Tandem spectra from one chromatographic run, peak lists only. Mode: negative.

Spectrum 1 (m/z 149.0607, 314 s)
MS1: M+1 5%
(105.0709;999)
(149.0608;956)

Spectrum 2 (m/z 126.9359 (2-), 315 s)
(50.0029;23)
(51.0063;18)
(55.0183;71)
(56.9798;326)
(57.0340;50)
(57.9751;167)
(57.9792;58)
(57.9832;187)
(58.9744;31)
(58.9784;39)
(65.0392;21)
(69.0341;22)
(71.0497;38)
(81.0342;39)
(82.9458;625)
(83.0136;36)
(83.0500;999)
(83.9911;101)
(84.9905;33)
(84.9945;135)
(85.0293;91)
(85.0656;34)
(99.0451;35)
(99.0816;32)
(100.0040;12)
(109.0659;56)
(125.0971;25)
(126.9360;24)

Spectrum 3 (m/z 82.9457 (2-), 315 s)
(55.0183;194)
(66.9587;999)
(81.0343;649)

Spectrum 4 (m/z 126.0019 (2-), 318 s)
(50.0029;20)
(56.9798;999)
(57.9751;701)
(65.0027;24)
(83.9911;202)
(126.0019;347)

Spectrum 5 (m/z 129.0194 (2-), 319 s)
(85.0293;999)
(85.0657;66)
(111.0451;65)
(129.0194;92)

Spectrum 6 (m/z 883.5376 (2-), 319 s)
(78.9587;286)
(96.9695;91)
(134.9854;12)
(152.9959;303)
(205.1962;21)
(223.0013;140)
(241.0118;677)
(255.2328;14)
(259.0222;77)
(259.2429;73)
(281.2485;999)
(283.2641;43)
(297.0380;59)
(301.2174;18)
(303.2329;596)
(315.0486;48)
(417.2411;40)
(579.2943;32)
(597.3048;19)

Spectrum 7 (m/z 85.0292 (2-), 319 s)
(68.9559;6)
(85.0293;999)

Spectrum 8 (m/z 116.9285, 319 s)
(71.0498;5)
(87.0449;8)
(99.9258;113)
(116.9285;999)

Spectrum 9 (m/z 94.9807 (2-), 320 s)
(76.9697;15)
(79.9571;274)
(94.9807;999)

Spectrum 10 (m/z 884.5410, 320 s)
(78.9587;505)
(96.9695;151)
(134.9854;18)
(152.9958;508)
(153.9992;32)
(205.1961;23)
(223.0012;217)
(224.0047;30)
(241.0118;999)
(242.0152;138)
(255.2328;25)
(259.0222;112)
(259.2429;77)
(260.2463;46)
(281.2485;988)
(282.2518;609)
(283.2641;121)
(284.2675;29)
(297.0381;82)
(298.0414;22)
(303.2329;629)
(304.2362;410)
(315.0486;66)
(417.2412;38)
(418.2447;31)
(579.2941;23)
(580.2976;30)
(884.5397;18)

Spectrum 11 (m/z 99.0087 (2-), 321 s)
(55.0183;299)
(55.5968;16)
(57.0339;96)
(60.0465;17)
(64.7371;17)
(73.4527;18)
(82.3384;18)
(99.0087;999)

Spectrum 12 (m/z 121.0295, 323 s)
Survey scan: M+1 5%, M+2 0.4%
(93.0344;18)
(121.0295;999)

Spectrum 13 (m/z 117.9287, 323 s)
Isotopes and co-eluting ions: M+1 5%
(88.0483;10)
(100.9259;99)
(117.9287;999)

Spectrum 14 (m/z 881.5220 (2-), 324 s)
(64.9920;20)
(78.9587;429)
(96.9695;121)
(134.9852;19)
(152.9959;457)
(223.0013;192)
(229.1956;26)
(241.0118;999)
(253.2168;34)
(255.2329;503)
(257.2274;62)
(259.0222;100)
(259.2426;26)
(279.2329;353)
(281.2485;669)
(283.2427;66)
(297.0378;81)
(301.2171;191)
(303.2329;210)
(315.0486;66)
(327.2329;83)
(329.2486;19)
(417.2417;23)
(553.2780;19)
(571.2884;13)
(577.2783;14)
(579.2953;14)
(881.5225;20)

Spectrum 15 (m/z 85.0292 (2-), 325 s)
(68.9556;6)
(85.0293;999)

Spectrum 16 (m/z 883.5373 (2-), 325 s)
(78.9587;289)
(96.9695;93)
(134.9853;10)
(152.9958;322)
(205.1961;19)
(223.0012;155)
(241.0118;710)
(255.2328;37)
(259.0222;81)
(259.2429;73)
(281.2484;999)
(283.2640;68)
(297.0380;64)
(301.2173;24)
(303.2328;603)
(315.0484;53)
(329.2484;19)
(417.2411;43)
(579.2944;32)
(597.3047;19)
(883.5377;11)

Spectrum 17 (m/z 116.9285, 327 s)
(71.0498;6)
(73.0290;6)
(87.0449;12)
(99.9258;104)
(116.9285;999)

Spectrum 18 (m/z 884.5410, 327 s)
(78.9587;466)
(96.9695;143)
(152.9958;476)
(153.9992;31)
(205.1963;22)
(223.0012;199)
(224.0047;29)
(241.0118;999)
(242.0152;152)
(255.2329;46)
(256.2362;20)
(259.0222;114)
(259.2429;71)
(260.2464;44)
(281.2485;959)
(282.2518;621)
(283.2641;117)
(284.2674;38)
(297.0380;81)
(298.0411;19)
(301.2173;22)
(303.2329;580)
(304.2362;385)
(315.0485;62)
(417.2411;40)
(418.2444;28)
(579.2949;23)
(580.2979;36)

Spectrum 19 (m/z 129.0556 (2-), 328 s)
(57.0340;11)
(59.0133;31)
(85.0293;999)
(129.0558;39)

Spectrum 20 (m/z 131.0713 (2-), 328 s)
(59.0132;73)
(69.0341;12)
(73.0291;150)
(75.0084;62)
(85.0292;76)
(85.0656;158)
(86.0326;13)
(87.0449;999)
(99.0087;17)
(101.0607;62)
(113.0244;70)
(131.0713;571)

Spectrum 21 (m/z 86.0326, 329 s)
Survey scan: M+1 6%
(50.0641;6)
(61.0041;8)
(61.9476;8)
(80.9356;7)
(86.0326;999)

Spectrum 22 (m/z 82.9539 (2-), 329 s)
(66.9587;37)
(82.9539;999)

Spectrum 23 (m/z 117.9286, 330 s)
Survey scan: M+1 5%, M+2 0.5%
(100.9259;110)
(117.9287;999)

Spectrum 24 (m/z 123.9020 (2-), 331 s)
(79.9571;25)
(123.9020;999)

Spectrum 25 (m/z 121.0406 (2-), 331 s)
(93.0345;999)

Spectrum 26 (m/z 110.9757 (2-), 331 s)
(67.0185;9)
(79.9570;95)
(80.9648;14)
(95.9522;18)
(110.9757;999)

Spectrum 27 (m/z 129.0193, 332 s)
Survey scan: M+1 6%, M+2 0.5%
(85.0292;999)
(129.0193;90)

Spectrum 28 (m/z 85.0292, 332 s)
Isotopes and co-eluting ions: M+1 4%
(84.9510;281)
(85.0292;999)

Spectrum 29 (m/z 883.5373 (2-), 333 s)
(64.9921;12)
(78.9587;319)
(96.9695;100)
(134.9854;11)
(152.9958;327)
(205.1960;20)
(223.0013;152)
(241.0118;705)
(255.2327;56)
(259.0222;87)
(259.2428;67)
(281.2484;999)
(283.2641;77)
(285.2218;11)
(297.0380;73)
(301.2176;32)
(303.2329;624)
(315.0486;53)
(329.2485;21)
(417.2412;43)
(579.2946;36)
(597.3053;18)
(883.5388;11)

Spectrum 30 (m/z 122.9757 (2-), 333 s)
(59.0132;6)
(64.9697;12)
(79.9570;514)
(94.9807;489)
(122.9758;999)

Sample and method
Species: Mus musculus
Acquired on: Thermo Exactive Plus Orbitrap
Study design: Mouse bone marrow-derived macrophages were stimulated with LPS, cystine starvation, or both to study a lytic cell death driven by innate immune signaling and metabolic disruption. Polar metabolites were profiled by untargeted HILIC LC-MS in positive and negative modes.
Genotype: wild type
Material: bone marrow-derived macrophages
Treatment: cystine starvation plus LPS
Method: HILIC, negative mode
Time: 9 h
Dataset: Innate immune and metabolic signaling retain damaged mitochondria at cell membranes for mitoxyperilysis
